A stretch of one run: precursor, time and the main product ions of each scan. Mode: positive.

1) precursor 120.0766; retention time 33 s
{"mz_values": [103.0487, 91.0496, 118.0593, 77.0362, 118.0808, 120.0763, 102.9324, 102.0423, 104.0508, 93.0674, 78.0411, 79.0513, 95.0715, 90.9953, 81.9064, 64.0380, 94.0605, 109.0241, 92.0565, 93.0510, 106.0618, 105.8714],
 "intensity_values": [1000, 398, 365, 210, 210, 202, 157, 133, 130, 129, 100, 81, 71, 63, 62, 61, 59, 47, 47, 43, 43, 40]}

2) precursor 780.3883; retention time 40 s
{"mz_values": [318.1185, 242.1870, 168.0656, 561.1893, 126.0547, 228.0880, 225.1599, 319.1215, 562.1917, 138.0540, 521.1991, 243.1902, 340.1016, 204.0861, 539.2076, 186.0746, 210.0758, 336.1273, 226.1623, 197.1654, 108.0439, 120.0450],
 "intensity_values": [1000, 840, 401, 361, 279, 211, 193, 145, 138, 130, 107, 86, 58, 51, 47, 46, 44, 40, 36, 32, 30, 25]}

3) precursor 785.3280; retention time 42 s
{"mz_values": [318.1178, 168.0655, 126.0548, 228.0868, 138.0548, 319.1215, 247.1115, 521.1953, 561.1870, 169.0685, 204.0875, 229.0900, 120.0445, 186.0767, 210.0753, 539.2073, 248.1144, 320.1238, 241.0836, 336.1283, 522.1985, 84.0422],
 "intensity_values": [1000, 359, 273, 240, 193, 145, 108, 87, 55, 49, 47, 39, 38, 38, 35, 32, 25, 23, 23, 21, 20, 16]}

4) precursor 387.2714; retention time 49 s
{"mz_values": [118.0860, 270.1924, 211.1444, 183.1488, 271.1965, 253.1669, 212.1479, 205.0815, 110.0935, 167.0797, 140.0687, 120.0802, 257.0666, 254.1730, 86.0970, 204.0361, 141.1011, 211.1072, 209.0599, 175.1174, 185.1299, 213.1491],
 "intensity_values": [1000, 986, 755, 173, 138, 137, 85, 66, 56, 52, 51, 42, 41, 40, 37, 37, 36, 35, 34, 33, 33, 33]}

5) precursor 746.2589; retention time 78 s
{"mz_values": [482.1702, 250.0678, 321.1047, 149.0741, 404.1426, 304.0775, 616.1912, 278.0625, 147.0587, 483.1740, 451.1637, 302.1338, 594.2271, 181.0457, 277.1220, 322.1067, 612.2359, 180.0357, 138.0529, 126.0548, 375.1137, 411.1376],
 "intensity_values": [1000, 614, 460, 400, 397, 396, 389, 372, 371, 329, 328, 259, 250, 230, 226, 222, 214, 213, 202, 176, 170, 158]}

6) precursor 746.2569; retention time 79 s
{"mz_values": [482.1736, 250.0675, 321.1029, 302.1308, 483.1727, 147.0574, 612.2355, 404.1410, 451.1709, 149.0751, 616.1930, 276.1076, 304.0800, 594.2247, 293.1020, 126.0553, 141.0633, 181.0456, 204.0881, 617.1979, 305.0772, 595.2305],
 "intensity_values": [1000, 628, 558, 368, 348, 346, 298, 286, 284, 282, 266, 253, 246, 211, 192, 189, 189, 182, 158, 157, 154, 149]}

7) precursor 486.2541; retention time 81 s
{"mz_values": [129.1018, 486.2548, 84.0820, 226.1207, 254.1172, 86.0933, 255.1112, 181.0588, 257.0588, 261.1239, 171.0807, 373.1714, 284.1418, 404.2275, 442.2751, 484.2874, 312.1578, 136.0653, 102.0544, 209.0516, 423.2470, 167.0844],
 "intensity_values": [1000, 456, 357, 349, 260, 238, 187, 173, 169, 168, 167, 167, 164, 157, 154, 149, 143, 142, 138, 137, 137, 136]}

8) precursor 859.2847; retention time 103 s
{"mz_values": [178.0723, 859.2869, 297.1094, 179.0750, 259.0918, 148.0401, 277.1074, 213.0862, 168.0632, 712.2366, 454.1520, 343.1164, 388.1318, 583.1885, 325.1071, 841.2831, 327.1192, 120.0420, 600.2139, 842.2803, 328.1178, 664.2028],
 "intensity_values": [1000, 291, 125, 94, 92, 74, 66, 66, 61, 59, 58, 56, 56, 55, 54, 52, 49, 47, 47, 46, 45, 45]}

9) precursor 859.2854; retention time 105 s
{"mz_values": [178.0723, 859.2846, 297.1107, 343.1136, 179.0764, 277.1007, 517.1801, 454.1463, 120.0423, 426.1479, 472.1482, 259.0888, 130.0505, 161.0452, 214.0682, 842.2719, 168.0656, 388.1288, 423.1488, 841.2740, 584.1844, 664.2184],
 "intensity_values": [1000, 236, 159, 148, 118, 103, 97, 80, 61, 56, 56, 54, 52, 50, 50, 50, 49, 47, 47, 46, 45, 45]}

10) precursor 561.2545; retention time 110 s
{"mz_values": [249.0763, 231.0657, 387.1548, 405.1648, 213.0542, 362.1591, 344.1461, 240.0724, 267.0857, 309.1099, 388.1403, 406.1650, 345.1503, 250.0794, 205.0887, 363.1618, 185.0592, 340.1005, 132.1006, 221.0818, 316.1576, 286.1398],
 "intensity_values": [1000, 787, 615, 451, 425, 396, 270, 198, 141, 122, 121, 105, 104, 93, 89, 73, 69, 69, 64, 60, 55, 50]}

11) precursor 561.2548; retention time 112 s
{"mz_values": [249.0754, 231.0647, 213.0544, 362.1578, 387.1531, 405.1639, 240.0708, 344.1498, 388.1459, 203.0711, 250.0791, 406.1671, 340.0982, 267.0873, 205.0863, 345.1483, 185.0621, 300.1020, 132.1008, 373.1614, 363.1616, 407.1638],
 "intensity_values": [1000, 926, 521, 416, 415, 338, 281, 251, 135, 118, 107, 99, 98, 90, 84, 82, 81, 75, 73, 67, 64, 63]}

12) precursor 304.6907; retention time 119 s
{"mz_values": [227.1382, 130.0866, 244.1689, 172.0407, 111.0727, 174.0464, 183.1482, 159.0950, 85.0852, 212.0430, 155.0813, 127.0896, 231.0689, 110.9763, 130.1614, 173.0262, 254.0432, 130.0681, 224.1331, 137.0800, 144.0798, 175.1174],
 "intensity_values": [1000, 653, 519, 485, 450, 431, 431, 420, 404, 401, 397, 393, 382, 328, 324, 317, 313, 305, 305, 302, 298, 298]}

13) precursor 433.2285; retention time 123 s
{"mz_values": [201.1235, 229.1185, 86.0954, 155.1198, 202.1253, 205.1200, 178.0720, 100.0601, 183.1150, 229.1541, 283.1579, 142.0845, 129.1025, 167.0848, 315.0532, 188.1133, 143.0795, 111.0560, 120.0793, 184.0973, 206.0954, 120.0431],
 "intensity_values": [1000, 280, 194, 147, 126, 85, 82, 63, 57, 51, 51, 50, 49, 48, 48, 48, 47, 46, 45, 45, 45, 45]}

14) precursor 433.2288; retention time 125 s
{"mz_values": [201.1242, 229.1176, 205.1180, 86.0971, 178.0737, 202.1274, 185.1599, 327.1203, 155.1177, 129.0992, 127.0856, 123.0804, 183.1144, 229.1534, 171.0733, 191.0825, 187.1082, 112.0891, 423.2282, 173.1320, 158.0938, 230.1279],
 "intensity_values": [1000, 234, 165, 148, 126, 92, 72, 70, 68, 61, 58, 55, 53, 51, 47, 45, 41, 40, 39, 38, 37, 37]}

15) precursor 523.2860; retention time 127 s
{"mz_values": [238.1187, 420.2584, 495.2899, 210.1240, 153.1018, 523.2873, 96.0798, 286.1793, 448.2505, 183.1493, 392.2658, 496.2962, 129.1007, 155.0832, 220.1094, 211.1416, 287.1784, 379.1266, 182.1278, 163.0880, 335.1703, 426.2324],
 "intensity_values": [1000, 966, 954, 847, 798, 751, 507, 427, 347, 340, 299, 279, 278, 276, 256, 229, 202, 175, 170, 149, 146, 141]}

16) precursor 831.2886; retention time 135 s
{"mz_values": [178.0724, 297.1095, 654.2221, 120.0443, 179.0765, 298.1135, 517.1807, 241.0789, 655.2373, 343.1136, 518.1813, 295.0921, 277.1048, 325.1032, 636.2144, 259.0942, 136.0601, 454.1478, 388.1345, 276.1074, 138.0550, 126.0551],
 "intensity_values": [1000, 354, 179, 178, 126, 86, 81, 80, 66, 60, 44, 42, 40, 38, 36, 35, 34, 33, 33, 32, 30, 29]}

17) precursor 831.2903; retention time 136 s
{"mz_values": [178.0723, 297.1090, 120.0445, 654.2240, 517.1765, 295.0943, 179.0750, 298.1118, 343.1130, 259.0941, 472.1467, 138.0529, 831.2957, 241.0820, 388.1345, 655.2250, 213.0904, 518.1838, 196.0601, 126.0539, 499.1740, 636.2165],
 "intensity_values": [1000, 371, 278, 173, 120, 102, 96, 79, 54, 51, 51, 51, 40, 37, 37, 35, 34, 31, 31, 29, 29, 29]}

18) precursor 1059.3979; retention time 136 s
{"mz_values": [318.1182, 521.1956, 228.0867, 168.0658, 210.0775, 126.0542, 319.1207, 336.1283, 186.0757, 522.1982, 138.0538, 320.1227, 169.0670, 276.1036, 229.0937, 838.3067, 413.1492, 707.3353, 337.1348, 211.0803, 144.0649, 204.0880],
 "intensity_values": [1000, 254, 209, 205, 166, 137, 111, 105, 85, 84, 78, 59, 52, 41, 36, 36, 35, 35, 34, 32, 31, 30]}

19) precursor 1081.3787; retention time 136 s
{"mz_values": [1081.3795, 860.2933, 543.1785, 561.1887, 351.1105, 521.2013, 126.0521, 861.3039, 562.1928, 340.1055, 168.0661, 1009.3749, 318.1185, 178.0758, 806.2729, 764.2627, 243.1333, 770.2666, 545.1769, 453.1448, 1064.4637, 228.0848],
 "intensity_values": [1000, 267, 127, 111, 81, 74, 73, 69, 65, 64, 64, 62, 60, 59, 53, 52, 50, 50, 49, 49, 49, 48]}

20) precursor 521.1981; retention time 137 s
{"mz_values": [129.1010, 136.0602, 141.1026, 129.0656, 178.0694, 171.0773, 120.0798, 195.1121, 84.0788, 156.0822, 222.1195, 244.0898, 153.1026, 120.0443, 260.1218, 138.0543, 187.1096, 417.1693, 212.1344, 110.0720, 200.0978, 442.2318],
 "intensity_values": [1000, 754, 715, 693, 588, 583, 542, 481, 464, 450, 448, 445, 442, 434, 414, 398, 376, 370, 362, 351, 345, 332]}

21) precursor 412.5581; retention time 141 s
{"mz_values": [178.0722, 120.0442, 136.0619, 295.0933, 168.0641, 155.0795, 241.0821, 130.0511, 296.0947, 214.0721, 127.0861, 196.0598, 397.0210, 176.0570, 195.0770, 129.1015, 184.1050, 213.0941, 297.1096, 148.0571, 110.0692, 301.0430],
 "intensity_values": [1000, 461, 437, 414, 185, 132, 127, 127, 120, 113, 109, 99, 94, 92, 88, 76, 74, 70, 67, 65, 64, 64]}

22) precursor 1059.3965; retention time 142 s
{"mz_values": [318.1182, 168.0659, 228.0868, 521.1954, 126.0546, 319.1194, 336.1288, 210.0740, 138.0543, 204.0882, 522.1986, 838.3044, 150.0548, 186.0777, 523.2051, 320.1231, 276.1078, 229.0927, 109.0297, 539.2054, 839.3134, 337.1242],
 "intensity_values": [1000, 317, 281, 252, 174, 164, 127, 105, 85, 70, 65, 54, 47, 46, 45, 44, 41, 37, 34, 29, 29, 29]}

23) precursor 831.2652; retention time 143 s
{"mz_values": [178.0674, 297.1007, 120.0402, 654.2048, 295.0840, 517.1600, 179.0697, 636.1973, 343.1019, 655.2048, 472.1416, 298.1016, 241.0763, 406.1307, 831.2599, 518.1661, 126.0487, 148.0589, 259.0857, 161.0410, 296.0881, 318.1097],
 "intensity_values": [1000, 288, 187, 185, 150, 118, 87, 75, 71, 62, 55, 46, 42, 38, 33, 32, 29, 29, 26, 25, 24, 24]}

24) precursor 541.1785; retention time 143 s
{"mz_values": [138.0508, 126.0510, 168.0608, 226.0634, 244.0716, 108.0405, 178.0657, 471.1460, 351.1076, 340.0883, 129.0981, 250.0630, 136.0576, 282.1332, 155.0784, 318.1082, 139.0559, 228.0789, 84.0403, 141.0973, 156.0708, 210.0711],
 "intensity_values": [1000, 874, 642, 512, 377, 339, 317, 305, 249, 240, 203, 185, 182, 173, 166, 158, 156, 147, 144, 142, 136, 134]}

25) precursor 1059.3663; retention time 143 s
{"mz_values": [318.1087, 168.0609, 228.0807, 521.1827, 126.0507, 319.1115, 210.0698, 336.1197, 522.1855, 150.0506, 186.0695, 204.0789, 138.0499, 838.2836, 229.0839, 320.1133, 276.0968, 108.0403, 144.0630, 178.0674, 231.0905, 337.1156],
 "intensity_values": [1000, 292, 224, 197, 160, 151, 122, 72, 66, 63, 57, 56, 50, 38, 36, 25, 24, 21, 20, 19, 18, 18]}

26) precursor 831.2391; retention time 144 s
{"mz_values": [178.0620, 297.0917, 120.0368, 654.1837, 517.1456, 295.0750, 179.0640, 343.0935, 655.1871, 472.1280, 298.0931, 241.0669, 636.1740, 277.0850, 388.1104, 259.0767, 168.0544, 656.1874, 518.1481, 213.0739, 831.2380, 370.1021],
 "intensity_values": [1000, 274, 167, 161, 100, 77, 70, 47, 40, 38, 38, 34, 29, 28, 28, 26, 23, 22, 18, 18, 17, 17]}

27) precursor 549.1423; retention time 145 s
{"mz_values": [138.0455, 126.0469, 168.0550, 302.0371, 129.0945, 374.0525, 242.0208, 84.0749, 136.0554, 198.1125, 155.0731, 127.0477, 108.0378, 284.0267, 318.0963, 434.0715, 210.0630, 226.1032, 260.0274, 178.0607, 356.0445, 224.0095],
 "intensity_values": [1000, 851, 723, 368, 331, 331, 308, 287, 276, 262, 246, 230, 230, 229, 224, 199, 199, 195, 192, 191, 188, 183]}

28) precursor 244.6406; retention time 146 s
{"mz_values": [130.0773, 84.0752, 86.0901, 147.1029, 129.0941, 155.1077, 110.0637, 201.1090, 85.0793, 96.0400, 103.0455, 131.0836, 176.9743, 109.0649, 99.0878, 243.0544, 112.0781, 235.1092, 127.0774, 199.1652, 95.0526, 106.0243],
 "intensity_values": [1000, 763, 675, 511, 254, 228, 219, 205, 193, 182, 179, 155, 145, 141, 130, 128, 126, 125, 120, 117, 104, 103]}

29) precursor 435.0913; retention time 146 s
{"mz_values": [178.0589, 136.0533, 295.0742, 294.1194, 120.0350, 129.0931, 120.0754, 315.0235, 189.0757, 344.0688, 198.1130, 155.0721, 261.1020, 432.1827, 161.0336, 271.0398, 296.0722, 110.0623, 318.0513, 113.0642, 253.0321, 201.1098],
 "intensity_values": [1000, 594, 472, 343, 270, 268, 208, 208, 176, 170, 151, 146, 146, 145, 144, 144, 139, 138, 137, 132, 128, 127]}

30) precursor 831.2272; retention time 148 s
{"mz_values": [295.0720, 178.0595, 296.0749, 829.2143, 120.0347, 517.1396, 297.0852, 168.0533, 654.1731, 138.0458, 343.0858, 655.1806, 831.2242, 259.0745, 518.1431, 126.0448, 828.2894, 179.0616, 318.0959, 241.0640, 325.0797, 276.0894],
 "intensity_values": [1000, 280, 170, 96, 88, 73, 67, 67, 62, 55, 47, 38, 37, 37, 37, 36, 33, 32, 32, 32, 30, 29]}

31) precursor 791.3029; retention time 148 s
{"mz_values": [138.0447, 791.3013, 129.0935, 168.0528, 126.0452, 632.2637, 299.1497, 189.0736, 171.0642, 186.0663, 276.0858, 400.1888, 545.2157, 183.0632, 127.0780, 430.1823, 169.0894, 136.0492, 789.3000, 658.2324, 501.2363, 614.2487],
 "intensity_values": [1000, 944, 838, 790, 629, 579, 471, 428, 408, 402, 400, 391, 363, 352, 346, 337, 326, 320, 315, 311, 307, 296]}

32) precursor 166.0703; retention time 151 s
{"mz_values": [120.0695, 103.0437, 91.0471, 93.0602, 104.0489, 119.0627, 84.9498, 121.0693, 98.0098, 120.1067, 141.9975, 109.0142, 97.9469, 134.0763, 102.9512, 149.0932, 158.0242, 107.0381, 107.0617, 130.0513, 136.0817, 108.0347],
 "intensity_values": [1000, 762, 434, 240, 229, 224, 217, 142, 130, 125, 122, 120, 118, 113, 111, 111, 106, 104, 104, 104, 104, 101]}

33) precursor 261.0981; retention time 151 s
{"mz_values": [120.0690, 103.0435, 160.0956, 170.0541, 170.0772, 121.0751, 261.0956, 187.1031, 86.0884, 116.0593, 188.1059, 197.0877, 86.0503, 153.0537, 104.0480, 130.0734, 227.0442, 168.0677, 96.0364, 133.0471, 124.0516, 215.0974],
 "intensity_values": [1000, 314, 242, 242, 127, 89, 83, 77, 65, 60, 59, 59, 55, 53, 51, 51, 50, 49, 48, 48, 46, 43]}

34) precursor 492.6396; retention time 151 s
{"mz_values": [299.0962, 152.0564, 166.0565, 300.0977, 148.0468, 130.0365, 168.0505, 317.1041, 214.0510, 120.0332, 180.0698, 277.0776, 134.0475, 120.0684, 196.0423, 102.0439, 171.0594, 259.0697, 129.0909, 241.0596, 143.0689, 450.1442],
 "intensity_values": [1000, 234, 212, 186, 181, 148, 132, 124, 109, 101, 90, 87, 77, 66, 60, 60, 60, 59, 57, 54, 53, 52]}

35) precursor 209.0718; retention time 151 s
{"mz_values": [120.0689, 103.0435, 121.0722, 131.0363, 77.0303, 93.0605, 104.0478, 107.0380, 91.0447, 94.0613, 167.0454, 146.0434, 154.0669, 138.1210, 102.0347, 118.0569, 84.9515, 80.0400, 135.0286, 138.9465, 161.0522, 163.1072],
 "intensity_values": [1000, 355, 103, 55, 50, 49, 40, 33, 30, 22, 18, 18, 15, 15, 14, 14, 14, 13, 13, 13, 13, 13]}

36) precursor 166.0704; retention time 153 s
{"mz_values": [120.0689, 103.0426, 121.0726, 93.0605, 130.0531, 149.0911, 84.9496, 91.0426, 81.0625, 117.0312, 135.0820, 110.9616, 124.0914, 118.0549, 81.0213, 122.0668, 77.0294, 131.0351, 137.1042, 109.0681, 146.0437, 142.0357],
 "intensity_values": [1000, 792, 206, 202, 179, 163, 160, 150, 133, 123, 122, 112, 110, 107, 101, 98, 96, 96, 96, 94, 94, 90]}

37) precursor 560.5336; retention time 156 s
{"mz_values": [129.0837, 155.0599, 84.0685, 141.0458, 159.0542, 171.0532, 187.0443, 115.0708, 120.0643, 217.0531, 245.0431, 217.0871, 216.1077, 130.0867, 84.0311, 102.0407, 127.0682, 314.1601, 276.1169, 143.0991, 189.0593, 143.0620],
 "intensity_values": [1000, 295, 292, 245, 212, 210, 200, 187, 185, 184, 182, 177, 150, 147, 141, 141, 140, 138, 133, 126, 122, 122]}

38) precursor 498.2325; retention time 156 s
{"mz_values": [129.0835, 498.2316, 175.0931, 197.1013, 496.2182, 171.0531, 155.0604, 255.1082, 158.0707, 136.0468, 102.0393, 241.0491, 127.0687, 226.0858, 110.0553, 173.1030, 86.0835, 136.0540, 257.1261, 130.0304, 84.0686, 286.1005],
 "intensity_values": [1000, 996, 723, 712, 698, 515, 428, 365, 328, 315, 309, 302, 297, 277, 271, 264, 258, 245, 245, 237, 234, 229]}

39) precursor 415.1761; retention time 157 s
{"mz_values": [201.0852, 116.0480, 183.0785, 86.0795, 173.0952, 159.0825, 140.0411, 129.0771, 84.0661, 136.0480, 159.0461, 184.0792, 110.0483, 187.0716, 120.0568, 282.1279, 187.0378, 155.0886, 143.0902, 237.1163, 155.0524, 157.1030],
 "intensity_values": [1000, 691, 619, 589, 324, 299, 249, 248, 239, 228, 203, 201, 165, 163, 153, 146, 144, 135, 133, 128, 125, 122]}

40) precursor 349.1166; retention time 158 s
{"mz_values": [349.1169, 120.0581, 129.0780, 84.0648, 108.0226, 267.0605, 197.0628, 112.0619, 211.0766, 127.0638, 158.0895, 197.1306, 270.1369, 158.0676, 167.0503, 226.0719, 251.0624, 145.0251, 157.0439, 188.0908, 189.0507, 103.0298],
 "intensity_values": [1000, 225, 180, 128, 105, 94, 93, 85, 84, 83, 83, 80, 80, 79, 79, 75, 75, 74, 72, 69, 69, 68]}

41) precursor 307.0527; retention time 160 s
{"mz_values": [124.0734, 241.0824, 123.0661, 120.0313, 186.0132, 307.0521, 183.9873, 136.0243, 108.0325, 204.0225, 213.0918, 93.0233, 96.0574, 148.0351, 95.0507, 177.0012, 242.0837, 129.0859, 195.0135, 122.0580, 92.0401, 138.0402],
 "intensity_values": [1000, 800, 660, 618, 553, 514, 399, 393, 342, 334, 307, 188, 181, 159, 140, 130, 118, 116, 114, 113, 85, 84]}

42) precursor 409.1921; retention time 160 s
{"mz_values": [129.0878, 203.0804, 231.0721, 276.1252, 84.0721, 215.1152, 136.0605, 110.0598, 259.1009, 177.0028, 201.1006, 213.0651, 120.0678, 243.1062, 344.1431, 128.0917, 159.0586, 173.1093, 130.0871, 228.1472, 102.0440, 195.0127],
 "intensity_values": [1000, 935, 897, 601, 480, 411, 309, 281, 265, 259, 252, 249, 242, 240, 232, 232, 209, 200, 180, 171, 169, 169]}

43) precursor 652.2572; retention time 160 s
{"mz_values": [173.1098, 226.0933, 201.1021, 129.0888, 171.0589, 189.0668, 172.0525, 244.1036, 243.1194, 101.0587, 174.1151, 372.1465, 208.0854, 327.1304, 128.0930, 148.0429, 254.0844, 143.0667, 271.1117, 127.0735, 115.0736, 209.0684],
 "intensity_values": [1000, 240, 221, 190, 166, 144, 140, 126, 111, 105, 105, 105, 100, 99, 97, 95, 94, 93, 93, 91, 90, 89]}

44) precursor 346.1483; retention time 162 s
{"mz_values": [187.0816, 120.0639, 141.0826, 170.0578, 201.0945, 129.0840, 116.0553, 124.0581, 130.0454, 169.0701, 188.0863, 110.0539, 176.9995, 128.0530, 136.0544, 127.0703, 103.0438, 86.0853, 115.0710, 185.1407, 158.9960, 172.0907],
 "intensity_values": [1000, 151, 138, 124, 112, 102, 82, 81, 79, 78, 78, 77, 77, 77, 73, 73, 72, 69, 67, 64, 63, 62]}

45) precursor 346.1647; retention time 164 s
{"mz_values": [187.0912, 129.0912, 84.0719, 120.0689, 110.0615, 130.0726, 170.0663, 136.0657, 156.0643, 189.1054, 121.0720, 170.0448, 168.0459, 266.1009, 188.0939, 141.0878, 130.0921, 196.0710, 127.0743, 200.0762, 183.0713, 153.0904],
 "intensity_values": [1000, 739, 639, 486, 442, 417, 369, 342, 324, 288, 246, 245, 243, 237, 232, 228, 216, 205, 201, 200, 196, 193]}

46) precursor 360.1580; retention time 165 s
{"mz_values": [263.1140, 120.0691, 217.1128, 264.1172, 116.0591, 360.1571, 98.0502, 126.0418, 166.0696, 102.0452, 245.1061, 86.0884, 201.1046, 84.0727, 167.1019, 129.0897, 110.0605, 195.0940, 121.0734, 213.1025, 132.0892, 195.0672],
 "intensity_values": [1000, 204, 168, 109, 108, 92, 84, 52, 52, 38, 36, 36, 34, 31, 30, 28, 22, 21, 21, 21, 20, 18]}

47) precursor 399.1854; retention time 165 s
{"mz_values": [129.0891, 245.0894, 227.0817, 199.0888, 84.0725, 126.0791, 171.0959, 86.0878, 116.0590, 201.1069, 284.1700, 228.1496, 120.0688, 276.1392, 211.1261, 153.0873, 228.0814, 136.0613, 130.0928, 183.0972, 110.0593, 226.0992],
 "intensity_values": [1000, 502, 474, 301, 201, 176, 170, 166, 146, 144, 125, 121, 120, 97, 94, 92, 92, 88, 87, 84, 82, 82]}

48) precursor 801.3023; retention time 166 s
{"mz_values": [801.3051, 433.1707, 245.0721, 318.0876, 168.0498, 126.0425, 138.0411, 369.1748, 127.0749, 171.0602, 155.0676, 358.1426, 268.1010, 189.0674, 244.1062, 261.1028, 129.0897, 662.2897, 400.1502, 737.3069, 203.0844, 435.1722],
 "intensity_values": [1000, 530, 441, 357, 354, 333, 330, 292, 246, 240, 220, 219, 195, 195, 188, 185, 166, 160, 158, 151, 138, 138]}

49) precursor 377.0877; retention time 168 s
{"mz_values": [243.0510, 377.0883, 172.0609, 244.0533, 120.0624, 200.0526, 216.0444, 359.0794, 198.0360, 116.0519, 235.0723, 173.0628, 245.0559, 190.0673, 129.0818, 175.0590, 166.0617, 115.0651, 201.0545, 159.0716, 189.0759, 214.0662],
 "intensity_values": [1000, 302, 241, 149, 110, 110, 96, 85, 83, 36, 32, 25, 24, 23, 20, 20, 19, 17, 17, 16, 15, 15]}

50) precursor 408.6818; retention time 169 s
{"mz_values": [129.0833, 120.0623, 110.0541, 201.0949, 136.0563, 84.0670, 212.0721, 211.1148, 215.1068, 373.1006, 236.1037, 322.1382, 102.0391, 98.0438, 260.1586, 157.0720, 226.1243, 130.0674, 237.0902, 86.0839, 184.0778, 131.0583],
 "intensity_values": [1000, 717, 551, 476, 474, 471, 343, 339, 320, 274, 258, 248, 229, 228, 223, 208, 206, 205, 205, 204, 204, 203]}

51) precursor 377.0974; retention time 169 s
{"mz_values": [243.0566, 172.0645, 377.0975, 120.0650, 216.0499, 244.0587, 198.0406, 200.0552, 116.0556, 129.0856, 359.0886, 235.0784, 217.0524, 173.0684, 175.0624, 103.0404, 121.0684, 190.0740, 257.0689, 226.0931, 110.0573, 130.0467],
 "intensity_values": [1000, 215, 213, 204, 145, 134, 83, 78, 62, 50, 41, 39, 37, 31, 28, 27, 26, 26, 26, 24, 23, 23]}

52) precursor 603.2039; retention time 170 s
{"mz_values": [183.1259, 357.1666, 147.0576, 211.1175, 171.0539, 260.1271, 184.1290, 130.0338, 358.1679, 129.0854, 247.0446, 344.0826, 155.0619, 219.0530, 242.0847, 212.1188, 159.0550, 143.0637, 229.0342, 261.1293, 226.0878, 112.0717],
 "intensity_values": [1000, 650, 583, 465, 396, 317, 180, 150, 143, 135, 115, 109, 108, 97, 81, 73, 69, 66, 65, 61, 53, 52]}

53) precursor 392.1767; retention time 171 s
{"mz_values": [129.0883, 183.1306, 226.1315, 120.0665, 84.0719, 110.0598, 86.0869, 173.0390, 145.0467, 325.1876, 185.1451, 256.1378, 136.0589, 276.1262, 227.1333, 211.1225, 215.0801, 102.0440, 272.0943, 167.0651, 148.0449, 127.0730],
 "intensity_values": [1000, 936, 755, 300, 244, 195, 176, 171, 165, 139, 136, 126, 125, 123, 118, 112, 107, 106, 100, 88, 86, 83]}

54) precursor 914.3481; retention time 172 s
{"mz_values": [914.3491, 155.0633, 138.0388, 268.1015, 912.8227, 147.0615, 185.0742, 115.0736, 171.0594, 189.0688, 244.1072, 456.1571, 912.3280, 404.1703, 127.0756, 511.2028, 911.8719, 286.1115, 679.2424, 912.3488, 183.0596, 911.3212],
 "intensity_values": [1000, 722, 611, 492, 489, 487, 475, 465, 456, 453, 448, 434, 434, 432, 405, 396, 396, 391, 391, 391, 381, 381]}

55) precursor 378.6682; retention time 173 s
{"mz_values": [120.0694, 110.0598, 129.0894, 263.1141, 235.0865, 84.0728, 251.1249, 166.0448, 116.0585, 176.1010, 234.0998, 226.0979, 264.1163, 322.1443, 364.1384, 223.1333, 130.0504, 244.0660, 173.1116, 121.0710, 178.1170, 209.0726],
 "intensity_values": [1000, 930, 640, 519, 365, 224, 221, 214, 175, 149, 147, 147, 131, 126, 116, 113, 112, 107, 105, 103, 94, 90]}

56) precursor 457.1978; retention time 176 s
{"mz_values": [181.0702, 209.0610, 169.1088, 199.0783, 197.0991, 231.1353, 227.0692, 328.1726, 280.1239, 188.0432, 182.0734, 210.0639, 102.0396, 84.0316, 170.1115, 200.0823, 129.0833, 185.1370, 132.0822, 232.1391, 86.0824, 211.1133],
 "intensity_values": [1000, 753, 526, 464, 221, 213, 146, 125, 114, 105, 93, 73, 70, 63, 61, 61, 53, 49, 46, 42, 37, 31]}

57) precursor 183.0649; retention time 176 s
{"mz_values": [183.0652, 115.0369, 168.0432, 142.0443, 116.0408, 140.0286, 167.0359, 156.0551, 169.0471, 181.0477, 129.0507, 141.0352, 117.0443, 107.0356, 154.0446, 174.0024, 130.0450, 143.0469, 166.0404, 89.0283, 114.0359, 137.0875],
 "intensity_values": [1000, 411, 119, 92, 80, 58, 41, 38, 29, 28, 26, 22, 14, 13, 13, 12, 12, 11, 11, 11, 9, 9]}

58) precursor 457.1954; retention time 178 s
{"mz_values": [181.0695, 209.0600, 169.1075, 199.0778, 231.1349, 197.0986, 328.1720, 182.0720, 227.0677, 102.0375, 280.1218, 129.0821, 308.1123, 210.0630, 232.1361, 84.0299, 132.0826, 86.0827, 170.1104, 253.1119, 262.1133, 457.1951],
 "intensity_values": [1000, 848, 596, 544, 247, 221, 168, 160, 159, 117, 109, 81, 67, 64, 62, 59, 55, 52, 51, 51, 49, 43]}

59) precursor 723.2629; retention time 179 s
{"mz_values": [723.2612, 197.1102, 379.1971, 625.2928, 526.2372, 169.1168, 478.2561, 624.2017, 280.1386, 183.1333, 129.0888, 171.0597, 626.2949, 148.0461, 316.1190, 429.1922, 211.1239, 189.0675, 380.1996, 155.0665, 351.2049, 310.1796],
 "intensity_values": [1000, 598, 521, 510, 477, 349, 332, 331, 267, 240, 213, 213, 213, 194, 175, 163, 157, 156, 132, 128, 128, 125]}

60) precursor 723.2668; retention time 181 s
{"mz_values": [723.2672, 197.1115, 526.2387, 625.2985, 379.1995, 169.1184, 183.1329, 189.0693, 624.2053, 478.2570, 351.2061, 171.0600, 310.1860, 429.1955, 316.1194, 155.0655, 626.2973, 280.1409, 129.0922, 477.1656, 156.0670, 120.0695],
 "intensity_values": [1000, 643, 630, 602, 554, 495, 471, 372, 341, 338, 323, 299, 286, 281, 270, 232, 228, 222, 206, 204, 203, 200]}

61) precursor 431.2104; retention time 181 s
{"mz_values": [201.1056, 86.0886, 229.0973, 203.1208, 129.0899, 202.1100, 155.1042, 204.1248, 184.0821, 136.0613, 183.0961, 120.0693, 199.1631, 156.0896, 127.0397, 230.0998, 132.0919, 283.0352, 240.1109, 157.1186, 84.0727, 141.0881],
 "intensity_values": [1000, 313, 254, 197, 117, 105, 84, 44, 44, 44, 42, 40, 38, 36, 28, 28, 26, 26, 24, 23, 23, 23]}

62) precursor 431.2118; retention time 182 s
{"mz_values": [201.1058, 86.0886, 229.0980, 203.1214, 129.0905, 155.1050, 202.1084, 120.0701, 184.0807, 183.0964, 155.0670, 87.0931, 199.1629, 84.0738, 136.0628, 110.0591, 141.0886, 130.0943, 157.1218, 102.0462, 283.0374, 204.1265],
 "intensity_values": [1000, 361, 206, 160, 101, 93, 85, 75, 61, 60, 50, 46, 40, 38, 29, 29, 29, 27, 26, 21, 21, 20]}

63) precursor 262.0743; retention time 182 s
{"mz_values": [262.0748, 217.0572, 219.0717, 218.0618, 235.0662, 120.0691, 216.0495, 220.0759, 244.0664, 234.0808, 206.0679, 245.0528, 236.0695, 190.0491, 98.0145, 207.0726, 249.0687, 121.0721, 250.0613, 193.0611, 192.0626, 191.0506],
 "intensity_values": [1000, 497, 237, 104, 74, 46, 36, 30, 28, 19, 18, 17, 16, 15, 15, 13, 13, 12, 9, 8, 8, 6]}

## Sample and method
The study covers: Staphylococcus aureus, Staphylococcus haemolyticus, Acinetobacter pittii, Pantoea conspicua
Instrument: maXis
Study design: Bacterial isolates from the International Space Station were extracted with 50% methanol and profiled by C18 LC-MS/MS in positive mode. The study pairs metabolomic data with metagenomes of each isolate. Runs include isolate samples, solvent and resuspension buffer blanks.
Method: C18 reversed phase, positive mode, maXis Impact
Extract: 50% methanol
Material: bacterial isolate extract
Dataset: Metabolome vs Metagenome Project
